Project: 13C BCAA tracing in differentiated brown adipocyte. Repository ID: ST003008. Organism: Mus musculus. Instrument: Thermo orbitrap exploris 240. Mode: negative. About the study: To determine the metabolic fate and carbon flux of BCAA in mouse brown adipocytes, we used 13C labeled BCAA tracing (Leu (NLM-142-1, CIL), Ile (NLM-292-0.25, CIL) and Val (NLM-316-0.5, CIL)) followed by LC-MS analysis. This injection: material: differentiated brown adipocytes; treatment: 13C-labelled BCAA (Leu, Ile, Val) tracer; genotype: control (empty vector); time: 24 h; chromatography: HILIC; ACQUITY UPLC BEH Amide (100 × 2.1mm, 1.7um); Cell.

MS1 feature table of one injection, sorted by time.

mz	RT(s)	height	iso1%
263.4754	499	4.0e5	-
293.4861	499	4.0e5	-
516.9732	499	3.4e5	43
625.9496	499	2.7e5	-
386.9286	499	2.3e5	-
603.9662	499	2.0e5	-
549.9527	499	1.9e5	-
583.9663	499	1.7e5	-
524.9622	499	1.7e5	-
609.9612	499	1.6e5	25
603.9551	499	1.1e5	-
202.0265	499	1.0e5	-
535.9530	499	9.1e4	-
625.9347	499	8.6e4	59
647.9311	499	8.6e4	-
164.0214	499	8.5e4	-
252.4906	499	7.7e4	-
576.0278	500	3.0e5	-
408.9577	500	2.3e5	-
594.0385	500	1.3e5	-
352.9676	500	1.2e5	-
174.9925	500	1.1e5	-
194.9058	501	7.3e5	-
312.9190	501	4.0e5	-
422.0874	501	2.6e5	-
256.9705	502	3.0e5	-
101.0244	502	2.8e5	-
400.9555	502	2.2e5	-
212.9805	502	1.3e5	-
96.9696	503	9.8e5	-
521.9836	503	5.6e5	-
313.9239	503	4.8e5	-
259.0225	503	2.1e5	-
179.0381	503	1.4e5	-
188.9516	503	1.1e5	-
176.9358	503	9.4e4	-
494.9726	503	8.3e4	-
173.0091	504	5.5e5	-
119.0350	504	4.5e5	-
742.0688	504	2.7e5	-
504.9434	504	3.9e5	-
402.9946	504	2.7e5	-
667.0648	504	1.9e5	26
564.9520	504	1.7e5	-
281.9724	504	1.4e5	-
542.9281	504	1.3e5	-
333.0289	504	1.0e5	-
452.0000	504	1.0e5	-
560.9389	504	9.7e4	-
251.9618	504	9.5e4	-
190.9487	504	8.5e4	-
526.9252	504	8.2e4	-
520.9996	505	1.1e6	12
372.9606	505	9.5e5	-
502.9889	505	7.9e5	13
112.9856	505	6.6e5	3
503.9729	505	5.3e5	12
305.0689	505	5.0e5	26
410.9733	505	2.8e5	-
542.9814	505	1.6e5	-
633.1271	505	1.4e5	-
168.0431	505	1.3e5	-
198.9650	505	1.2e5	-
306.0722	505	1.1e5	-
602.9903	505	1.1e5	-
394.9425	505	9.6e4	-
300.9915	505	9.5e4	-
276.9421	505	8.3e4	-
373.9446	506	3.7e5	-
242.0800	506	3.5e5	9
134.0473	506	1.8e5	-
358.8791	506	1.3e5	-
369.9133	506	1.0e5	-
455.9964	506	9.3e4	-
158.9254	506	8.2e4	-
520.0155	506	8.0e4	-
96.9696	507	9.5e5	-
316.9236	507	6.6e5	-
293.9973	507	3.9e5	-
518.9839	507	2.6e5	14
372.9129	507	1.9e5	-
376.8899	507	9.3e4	-
338.9050	507	9.0e4	-
174.9374	507	8.1e4	-
119.0350	508	4.5e5	7
495.9567	508	2.1e5	-
498.9563	508	1.3e5	-
155.0018	509	1.2e6	-
481.9773	509	6.2e5	11
479.9617	509	5.4e5	13
497.9723	509	4.6e5	-
96.9601	509	3.7e5	-
480.9457	509	1.9e5	-
256.9024	509	1.9e5	-
196.8948	509	1.9e5	-
503.9595	509	1.3e5	-
111.0200	509	1.2e5	-
519.9544	509	9.5e4	-
202.0852	509	8.3e4	-
346.9335	509	3.0e5	-
